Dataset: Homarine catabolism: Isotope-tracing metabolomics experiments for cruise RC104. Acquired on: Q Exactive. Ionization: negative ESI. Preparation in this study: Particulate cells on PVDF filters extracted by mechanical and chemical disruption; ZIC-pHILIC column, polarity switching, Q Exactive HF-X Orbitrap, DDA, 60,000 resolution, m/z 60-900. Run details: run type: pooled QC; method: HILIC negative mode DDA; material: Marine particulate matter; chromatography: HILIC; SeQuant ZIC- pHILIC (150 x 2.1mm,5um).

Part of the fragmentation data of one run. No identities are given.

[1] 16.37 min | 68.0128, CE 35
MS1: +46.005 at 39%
[50.0024, 34] [65.9973, 4] [68.0129, 100]

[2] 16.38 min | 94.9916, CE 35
[76.9688, 100] [94.9917, 28]

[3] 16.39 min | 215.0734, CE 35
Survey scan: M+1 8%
[65.9570, 11] [66.9648, 21] [74.9925, 2] [92.0492, 2] [93.0525, 3] [132.9832, 2] [138.0383, 3] [139.0419, 2] [142.9961, 3] [143.9998, 5] [144.0080, 6] [147.0998, 9] [148.9608, 19] [149.1154, 14] [149.9615, 1] [159.0107, 3] [171.0190, 1] [172.0029, 1] [174.9403, 4] [188.9534, 1] [192.9511, 2] [215.0735, 100]

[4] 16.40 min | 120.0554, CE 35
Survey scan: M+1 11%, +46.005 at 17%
[61.0021, 1] [61.9872, 2] [65.0132, 3] [75.9774, 1] [79.0288, 3] [93.0081, 2] [94.9917, 3] [120.0555, 100]

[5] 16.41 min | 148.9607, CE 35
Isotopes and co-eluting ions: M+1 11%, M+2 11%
[74.9925, 62] [75.9933, 2] [90.9700, 1] [106.0397, 2] [148.9608, 100]

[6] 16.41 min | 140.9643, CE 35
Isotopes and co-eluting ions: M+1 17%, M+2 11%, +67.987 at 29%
[63.9612, 5] [74.9926, 100] [75.9933, 2] [93.0332, 1] [99.0552, 2] [114.0080, 1] [140.9644, 2]

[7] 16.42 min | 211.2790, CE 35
[63.9612, 54] [64.9690, 100] [79.9561, 2] [91.9798, 2] [92.0493, 30] [93.0333, 4] [134.0270, 3] [136.0427, 20] [141.0004, 36] [146.0964, 32] [148.1121, 54] [150.0217, 1] [156.0114, 17]

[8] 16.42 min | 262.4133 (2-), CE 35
[60.9919, 26] [74.9925, 52] [222.9143, 19] [222.9290, 14] [222.9434, 19] [225.9409, 14] [226.8988, 14] [236.4340, 24] [236.9211, 25] [244.9387, 34] [245.4396, 17] [249.4238, 20] [249.9097, 66] [257.9282, 61] [258.4292, 82] [258.9278, 100] [262.4135, 65] [270.9184, 24] [271.4186, 33] [271.9181, 23] [280.9190, 20] [306.8990, 24]

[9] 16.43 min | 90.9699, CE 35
[50.0024, 5] [59.9659, 1] [74.9895, 9] [90.9700, 100]

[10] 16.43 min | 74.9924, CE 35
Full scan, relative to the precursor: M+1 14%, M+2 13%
[74.9925, 100]

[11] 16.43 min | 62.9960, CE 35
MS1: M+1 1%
[60.9918, 1] [62.9961, 100]

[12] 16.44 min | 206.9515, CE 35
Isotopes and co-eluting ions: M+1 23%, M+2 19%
[74.9925, 1] [132.9832, 7] [188.9416, 1] [206.9518, 100]

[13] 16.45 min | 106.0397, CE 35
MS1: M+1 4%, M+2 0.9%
[62.0689, 1] [64.0180, 10] [65.0133, 13] [79.0288, 1] [102.0322, 1] [106.0398, 100]

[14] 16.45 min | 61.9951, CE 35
[60.9919, 1] [61.9871, 100] [61.9952, 35]

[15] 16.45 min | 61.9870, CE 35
[60.9919, 1] [61.9871, 100] [61.9951, 34]

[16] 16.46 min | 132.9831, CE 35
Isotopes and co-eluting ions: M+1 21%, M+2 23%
[65.0132, 2] [67.0288, 1] [74.9925, 8] [82.0399, 1] [91.0290, 2] [92.0323, 1] [93.0001, 3] [106.0398, 2] [132.9832, 100]

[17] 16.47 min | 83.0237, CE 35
[65.0133, 1] [68.0002, 1] [83.0238, 100]

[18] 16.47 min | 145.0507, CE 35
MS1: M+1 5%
[50.0023, 3] [64.0179, 6] [65.0133, 7] [75.1001, 3] [77.0133, 9] [100.9247, 13] [118.0398, 100] [130.0276, 3] [134.9594, 3] [145.0509, 46]

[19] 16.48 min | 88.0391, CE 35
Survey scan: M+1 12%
[50.7455, 11] [51.8401, 10] [52.3584, 10] [57.1312, 11] [62.3880, 13] [63.9188, 11] [68.9206, 13] [77.7651, 13] [79.3327, 13] [81.2806, 11] [88.0391, 100]

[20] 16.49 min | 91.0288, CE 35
[50.0024, 25] [59.9661, 4] [74.9895, 49] [91.0289, 100]

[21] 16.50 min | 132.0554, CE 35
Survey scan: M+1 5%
[50.0024, 5] [53.0597, 2] [58.0286, 2] [64.0180, 7] [65.0132, 14] [66.0338, 3] [67.0289, 61] [74.9926, 14] [76.0315, 2] [77.0132, 2] [81.0445, 18] [90.0164, 3] [91.0289, 100] [93.0000, 4] [105.0445, 32] [106.0397, 3] [132.0556, 91]

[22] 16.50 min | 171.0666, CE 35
[55.9863, 3] [64.0053, 3] [65.0133, 38] [74.9925, 3] [78.9577, 12] [81.0445, 4] [87.8870, 3] [89.0132, 24] [105.0445, 32] [106.0398, 5] [117.0449, 7] [118.0396, 5] [126.0815, 3] [127.0753, 8] [129.0447, 7] [130.0402, 21] [131.0348, 3] [144.0556, 44] [148.9610, 4] [171.0668, 100]

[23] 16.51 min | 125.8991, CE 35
[52.0098, 4] [53.9383, 3] [80.1020, 4] [83.0239, 4] [123.8488, 5] [125.8987, 100]

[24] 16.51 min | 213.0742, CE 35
[63.9612, 10] [64.9690, 22] [65.9684, 1] [66.9649, 1] [92.0493, 3] [93.0334, 1] [93.0527, 3] [134.0271, 1] [136.0427, 3] [137.0463, 2] [141.0006, 4] [142.0042, 5] [146.0966, 1] [147.0998, 7] [148.1121, 1] [149.1155, 12] [156.0116, 1] [157.0152, 2] [213.0780, 100]

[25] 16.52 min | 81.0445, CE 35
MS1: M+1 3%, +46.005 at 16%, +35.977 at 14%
[64.0179, 5] [65.0132, 16] [81.0445, 100]

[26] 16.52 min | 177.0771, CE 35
[61.9871, 2] [65.0133, 4] [65.9971, 3] [76.9900, 4] [78.9577, 3] [81.0445, 4] [82.0397, 6] [106.0398, 6] [108.0554, 4] [118.0399, 2] [134.0713, 3] [135.0553, 3] [135.0662, 3] [136.0508, 3] [136.9389, 100] [137.9396, 6] [148.9607, 4] [150.0296, 3] [150.0663, 10] [150.9583, 14] [154.9495, 2] [177.0773, 11]

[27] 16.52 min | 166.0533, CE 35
[51.9755, 1] [58.0286, 1] [63.8883, 1] [65.0132, 2] [74.9925, 3] [79.9561, 49] [80.9639, 4] [81.0446, 2] [82.0399, 3] [83.0428, 1] [83.1136, 1] [97.0395, 4] [107.0236, 1] [109.0395, 1] [122.0317, 3] [122.9380, 1] [123.0670, 1] [124.0505, 5] [125.0347, 1] [135.8450, 1] [150.0079, 2] [166.0535, 100]

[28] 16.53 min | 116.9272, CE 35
[57.0333, 1] [59.0125, 1] [73.0282, 4] [74.9927, 1] [76.9901, 1] [90.0084, 3] [99.9245, 20] [116.9273, 100]

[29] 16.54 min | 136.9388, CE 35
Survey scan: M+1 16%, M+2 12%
[78.9578, 5] [136.9389, 100]

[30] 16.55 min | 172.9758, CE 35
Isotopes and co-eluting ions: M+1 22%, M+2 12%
[65.0133, 5] [67.0290, 2] [74.9925, 48] [81.0445, 3] [90.9701, 16] [91.0288, 5] [103.8509, 1] [105.0445, 2] [106.0397, 3] [119.0241, 5] [130.0399, 3] [131.0352, 3] [131.0603, 1] [132.0555, 9] [132.9832, 100] [133.9839, 3] [134.9876, 1] [146.0350, 8] [146.0713, 3] [154.9468, 7] [154.9588, 17] [172.9759, 87]

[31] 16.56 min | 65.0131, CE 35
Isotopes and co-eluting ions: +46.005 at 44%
[64.0054, 2] [64.9690, 1] [65.0132, 100]

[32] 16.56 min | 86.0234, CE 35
[58.0516, 6] [64.0257, 7] [68.0631, 7] [86.0235, 100]

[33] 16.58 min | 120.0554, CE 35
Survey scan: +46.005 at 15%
[61.9873, 1] [65.0132, 4] [79.0289, 3] [79.8816, 1] [91.9900, 1] [93.0081, 1] [93.0445, 2] [94.9917, 6] [101.0434, 1] [120.0555, 100]

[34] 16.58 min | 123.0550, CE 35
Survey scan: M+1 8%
[58.0285, 14] [60.9917, 6] [64.0179, 9] [65.0132, 13] [67.0289, 5] [68.0455, 4] [81.0445, 89] [82.0285, 26] [96.0443, 6] [96.0476, 4] [100.9762, 4] [123.0551, 100]

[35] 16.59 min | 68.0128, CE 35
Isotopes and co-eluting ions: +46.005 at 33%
[50.0024, 38] [65.9972, 3] [68.0129, 100]

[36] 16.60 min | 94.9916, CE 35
[68.0128, 1] [76.9687, 100] [94.9917, 35]

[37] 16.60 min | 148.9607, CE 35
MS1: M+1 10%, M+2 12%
[65.9972, 1] [73.0532, 1] [74.9925, 61] [75.9932, 2] [90.9700, 1] [106.0398, 2] [130.9042, 1] [148.9608, 100]

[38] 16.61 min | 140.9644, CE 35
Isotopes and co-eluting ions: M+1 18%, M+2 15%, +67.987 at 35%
[63.9612, 4] [74.9926, 100] [75.9934, 1] [87.0177, 1] [87.9482, 1] [93.0336, 1] [114.0086, 2] [140.9644, 1]

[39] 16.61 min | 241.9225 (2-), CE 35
[74.9925, 74] [75.6581, 11] [76.9901, 11] [79.4092, 10] [123.6915, 11] [171.5471, 10] [202.9534, 18] [203.4542, 10] [215.9438, 61] [216.4444, 12] [218.1912, 47] [228.9331, 100] [228.9440, 22] [229.4329, 23] [237.9106, 11] [241.9227, 80] [250.9275, 11] [250.9399, 14] [251.4398, 19] [263.9171, 13] [358.8578, 10] [397.1199, 12]

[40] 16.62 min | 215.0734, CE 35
[65.9570, 13] [66.9648, 21] [74.9925, 3] [92.0494, 3] [93.0526, 4] [132.9832, 2] [138.0385, 3] [139.0419, 2] [142.9965, 3] [143.9997, 5] [144.0080, 5] [147.0998, 8] [148.9608, 19] [149.1154, 15] [158.0071, 2] [159.0105, 2] [171.0190, 1] [172.0030, 1] [174.9404, 5] [188.9531, 1] [192.9511, 3] [215.0735, 100]

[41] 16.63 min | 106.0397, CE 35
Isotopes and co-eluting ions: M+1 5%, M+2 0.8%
[64.0180, 10] [65.0133, 15] [79.0289, 1] [106.0398, 100]

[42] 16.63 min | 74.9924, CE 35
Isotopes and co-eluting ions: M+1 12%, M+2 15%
[74.9925, 100]

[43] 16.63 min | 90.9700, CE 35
[50.0024, 6] [66.9329, 1] [69.9217, 1] [74.9895, 9] [75.9404, 1] [90.9701, 100]

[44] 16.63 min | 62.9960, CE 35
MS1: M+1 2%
[60.9918, 1] [62.9961, 100]

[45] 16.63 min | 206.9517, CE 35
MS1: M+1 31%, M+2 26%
[74.9925, 1] [132.9832, 7] [206.9518, 100]

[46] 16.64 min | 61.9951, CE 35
[60.9919, 1] [61.9871, 100] [61.9951, 35]

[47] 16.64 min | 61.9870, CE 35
[60.9919, 1] [61.9871, 100] [61.9952, 38]

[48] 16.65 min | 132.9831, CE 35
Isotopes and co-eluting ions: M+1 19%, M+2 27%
[65.0133, 3] [74.9925, 9] [91.0290, 2] [92.0321, 1] [93.0001, 3] [106.0399, 2] [132.9833, 100]

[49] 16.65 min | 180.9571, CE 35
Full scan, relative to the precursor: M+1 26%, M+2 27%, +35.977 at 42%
[65.0349, 2] [74.9925, 100] [75.9933, 3] [82.0398, 2] [103.8911, 2] [125.0160, 2] [140.9644, 47] [154.0401, 2] [158.9751, 16] [180.9573, 3]

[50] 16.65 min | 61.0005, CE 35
[60.9918, 100]

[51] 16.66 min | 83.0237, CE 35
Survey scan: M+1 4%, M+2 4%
[65.0133, 2] [68.0004, 1] [83.0239, 100]

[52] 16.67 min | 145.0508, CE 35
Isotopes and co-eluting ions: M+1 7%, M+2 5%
[51.0287, 4] [62.9727, 4] [63.9772, 5] [64.0180, 9] [77.0132, 10] [87.0521, 6] [100.9245, 18] [101.0593, 7] [118.0399, 100] [145.0510, 41]

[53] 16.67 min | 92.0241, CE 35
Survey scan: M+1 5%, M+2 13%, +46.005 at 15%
[50.0024, 8] [51.0057, 2] [57.0027, 1] [64.0055, 1] [64.0180, 2] [65.0133, 100] [92.0241, 69]

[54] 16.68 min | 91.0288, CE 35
[50.0024, 28] [59.9660, 4] [64.0179, 4] [65.0132, 3] [74.9895, 33] [91.0289, 100]

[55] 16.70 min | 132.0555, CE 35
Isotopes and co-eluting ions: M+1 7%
[50.0024, 4] [58.0285, 3] [63.9830, 2] [64.0179, 6] [65.0133, 14] [67.0289, 60] [74.9054, 2] [74.9925, 17] [77.0131, 4] [81.0445, 16] [87.0199, 2] [90.0165, 2] [91.0288, 100] [93.0000, 6] [97.1056, 2] [103.9032, 2] [105.0446, 26] [106.0395, 3] [112.9569, 2] [132.0555, 72]

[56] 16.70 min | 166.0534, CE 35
[58.0286, 1] [70.0163, 2] [74.9925, 3] [79.9561, 48] [80.9639, 5] [81.0445, 4] [82.0397, 2] [97.0394, 2] [109.0394, 2] [122.0317, 4] [123.0550, 2] [124.0506, 5] [125.0341, 1] [126.1500, 1] [147.1430, 1] [166.0534, 100]

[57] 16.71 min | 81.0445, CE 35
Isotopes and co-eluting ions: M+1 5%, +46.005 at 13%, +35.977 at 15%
[64.0181, 5] [65.0133, 15] [81.0445, 100]

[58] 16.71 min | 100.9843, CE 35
[56.9945, 37] [58.0285, 56] [59.9448, 15] [60.9919, 20] [63.9162, 13] [63.9882, 15] [74.9924, 100]

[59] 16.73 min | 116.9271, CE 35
[59.0126, 1] [73.0282, 3] [90.0085, 4] [99.9245, 20] [116.9273, 100]

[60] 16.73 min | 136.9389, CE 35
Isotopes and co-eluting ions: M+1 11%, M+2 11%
[78.9577, 6] [93.0333, 1] [109.0396, 1] [134.9806, 1] [136.9389, 100]
